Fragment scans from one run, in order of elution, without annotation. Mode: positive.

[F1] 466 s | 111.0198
Peak|m/z|Relative intensity
1|109.020|100.0
2|91.009|95.7
3|97.013|82.6
4|107.015|82.6

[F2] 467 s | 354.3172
Peak|m/z|Relative intensity
1|331.300|100.0
2|354.318|99.2
3|332.300|38.3
4|284.174|34.6
5|131.092|30.4
6|311.212|28.8
7|89.065|27.1
8|126.034|27.1
9|328.756|26.8
10|219.175|25.5

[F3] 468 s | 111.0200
Peak|m/z|Relative intensity
1|109.019|100.0
2|88.010|55.7
3|97.029|55.7
4|87.002|47.3
5|99.015|43.5
6|101.005|18.3

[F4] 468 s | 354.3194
Peak|m/z|Relative intensity
1|331.297|100.0
2|332.302|81.2
3|354.321|72.3
4|209.079|61.6
5|132.093|58.9
6|163.113|56.2
7|97.105|54.4
8|135.020|53.6
9|121.065|52.7
10|306.910|50.9

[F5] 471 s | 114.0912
Peak|m/z|Relative intensity
1|114.091|100.0

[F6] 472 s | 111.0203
Peak|m/z|Relative intensity
1|97.010|100.0
2|88.004|34.1
3|100.012|34.1
4|91.009|29.4
5|88.024|27.1
6|107.011|27.1
7|101.007|25.7
8|87.005|23.4
9|98.008|23.4
10|111.021|22.9

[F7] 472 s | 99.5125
Peak|m/z|Relative intensity
1|99.511|100.0
2|97.007|88.4

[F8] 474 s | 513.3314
Peak|m/z|Relative intensity
1|513.334|100.0
2|239.233|12.6
3|233.992|10.9
4|257.250|9.0
5|243.157|8.2
6|357.176|7.4
7|228.199|7.3
8|283.259|7.3
9|469.369|7.1
10|470.379|6.7

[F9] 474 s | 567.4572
Peak|m/z|Relative intensity
1|567.462|100.0
2|325.216|13.3
3|200.995|13.0
4|317.245|13.0
5|334.149|12.8
6|431.165|12.4
7|275.171|11.7
8|425.344|11.5
9|513.347|11.3
10|333.964|11.1

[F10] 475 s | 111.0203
Peak|m/z|Relative intensity
1|109.013|100.0
2|88.026|85.1
3|84.946|64.4
4|98.006|60.9
5|100.913|17.2
6|108.926|12.6

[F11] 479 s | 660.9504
Peak|m/z|Relative intensity
1|660.951|100.0
2|633.047|91.3
3|658.976|90.0
4|487.366|86.2
5|653.447|83.7
6|210.109|82.5
7|133.086|78.8
8|507.150|78.8
9|526.223|78.8
10|254.141|77.5

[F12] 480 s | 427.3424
Peak|m/z|Relative intensity
1|427.338|100.0
2|425.301|12.5
3|253.150|7.1
4|195.097|6.9
5|369.197|6.9
6|168.047|6.7
7|227.068|6.7
8|313.183|6.1
9|405.259|6.1
10|174.021|6.0

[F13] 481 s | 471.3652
Peak|m/z|Relative intensity
1|471.367|100.0
2|469.381|26.0
3|206.997|21.7
4|216.927|21.0
5|253.830|19.3
6|280.173|18.0
7|358.278|17.3
8|469.414|16.3
9|305.908|14.7
10|150.916|13.7

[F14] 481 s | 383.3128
Peak|m/z|Relative intensity
1|383.313|100.0
2|308.291|26.8
3|323.161|22.2
4|223.877|20.5
5|319.924|16.6
6|381.323|16.6
7|349.252|15.2
8|381.172|15.2
9|251.000|14.9
10|281.086|14.9

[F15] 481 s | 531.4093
Peak|m/z|Relative intensity
1|531.416|100.0
2|529.363|19.2
3|385.024|17.3
4|278.807|15.3
5|295.070|15.3
6|311.174|15.3
7|417.224|15.0
8|377.810|13.9
9|515.796|13.9
10|388.680|12.5

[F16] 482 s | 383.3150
Peak|m/z|Relative intensity
1|383.314|100.0
2|381.307|24.3
3|186.913|14.1
4|321.309|13.4
5|322.322|13.1
6|292.111|12.9
7|195.003|12.7
8|364.347|11.7
9|99.064|11.4
10|281.923|11.2

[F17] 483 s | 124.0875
Peak|m/z|Relative intensity
1|124.088|100.0
2|123.097|24.6
3|123.031|17.7
4|123.963|17.4
5|124.031|11.0

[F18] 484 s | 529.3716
Peak|m/z|Relative intensity
1|529.373|100.0
2|177.114|32.3
3|265.169|31.8
4|184.915|31.3
5|278.794|30.2
6|406.248|29.7
7|125.130|29.2
8|122.964|28.2
9|486.660|26.7
10|471.290|25.1

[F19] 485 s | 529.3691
Peak|m/z|Relative intensity
1|529.375|100.0
2|521.859|16.9
3|155.104|16.5
4|255.229|15.8
5|520.365|15.4
6|348.754|13.9
7|428.737|13.9
8|486.138|13.9
9|283.263|13.0
10|339.329|13.0

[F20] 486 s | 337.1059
Peak|m/z|Relative intensity
1|337.105|100.0
2|335.171|26.2
3|203.066|24.1
4|219.075|22.7
5|134.102|21.0
6|97.095|19.9
7|132.981|18.9
8|226.948|17.8
9|295.186|15.7
10|203.880|14.0

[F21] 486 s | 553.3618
Peak|m/z|Relative intensity
1|553.362|100.0
2|232.132|33.2
3|455.210|30.1
4|543.381|30.1
5|117.091|28.8
6|551.379|28.8
7|284.281|28.3
8|347.174|27.4
9|540.495|27.4
10|451.029|26.5

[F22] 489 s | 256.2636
Peak|m/z|Relative intensity
1|256.263|100.0
2|119.069|16.9
3|89.068|14.8
4|167.056|13.9
5|233.913|12.2
6|139.114|11.7
7|211.983|11.0
8|212.960|11.0
9|96.077|10.6
10|233.893|10.3

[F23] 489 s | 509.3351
Peak|m/z|Relative intensity
1|509.339|100.0
2|469.367|51.1
3|419.216|36.6
4|161.065|35.3
5|184.894|29.1
6|258.271|28.6
7|489.805|28.6
8|166.099|23.8
9|350.333|23.4
10|135.094|21.1

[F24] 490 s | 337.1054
Peak|m/z|Relative intensity
1|337.105|100.0
2|143.093|22.1
3|125.032|19.0
4|292.879|18.7
5|215.900|18.4
6|282.180|15.6
7|271.870|15.3
8|184.907|14.7
9|245.067|14.7
10|260.859|12.6

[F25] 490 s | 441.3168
Peak|m/z|Relative intensity
1|441.315|100.0
2|399.791|26.5
3|175.019|25.7
4|235.097|24.8
5|228.983|24.4
6|381.311|23.5
7|263.159|19.6
8|367.369|17.8
9|346.822|16.1
10|301.791|15.6

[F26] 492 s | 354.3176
Peak|m/z|Relative intensity
1|331.307|100.0
2|313.289|44.8
3|354.316|35.2
4|332.305|32.9
5|97.099|27.1
6|101.038|26.2
7|132.084|25.7
8|85.045|24.3
9|350.322|24.3
10|117.072|22.9

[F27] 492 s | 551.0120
Peak|m/z|Relative intensity
1|528.492|100.0
2|201.119|93.3
3|89.061|90.7
4|536.985|82.7
5|536.911|81.4
6|185.895|77.3
7|417.070|74.7
8|264.205|72.0
9|283.256|72.0
10|463.977|72.0

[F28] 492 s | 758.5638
Peak|m/z|Relative intensity
1|184.072|100.0
2|758.570|54.6
3|679.454|33.3
4|665.986|32.3
5|309.279|31.7
6|311.202|30.6
7|333.140|29.5
8|155.173|27.9
9|732.993|26.2
10|505.200|25.1

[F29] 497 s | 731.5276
Peak|m/z|Relative intensity
1|731.530|100.0
2|676.364|30.9
3|603.763|30.3
4|237.006|29.2
5|542.676|28.0
6|391.987|27.4
7|617.596|26.9
8|272.096|26.3
9|226.212|25.7
10|270.240|25.1

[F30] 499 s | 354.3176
Peak|m/z|Relative intensity
1|331.303|100.0
2|314.306|43.9
3|332.885|39.3
4|313.306|33.5
5|185.013|33.0
6|99.064|32.4
7|131.088|29.5
8|308.902|29.5
9|332.305|28.9
10|283.263|27.7

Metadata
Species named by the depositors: Homo sapiens
Mass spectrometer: maXis
Sample: material: personal beauty product; method: UPLC-Q-TOF maXis positive mode
Study: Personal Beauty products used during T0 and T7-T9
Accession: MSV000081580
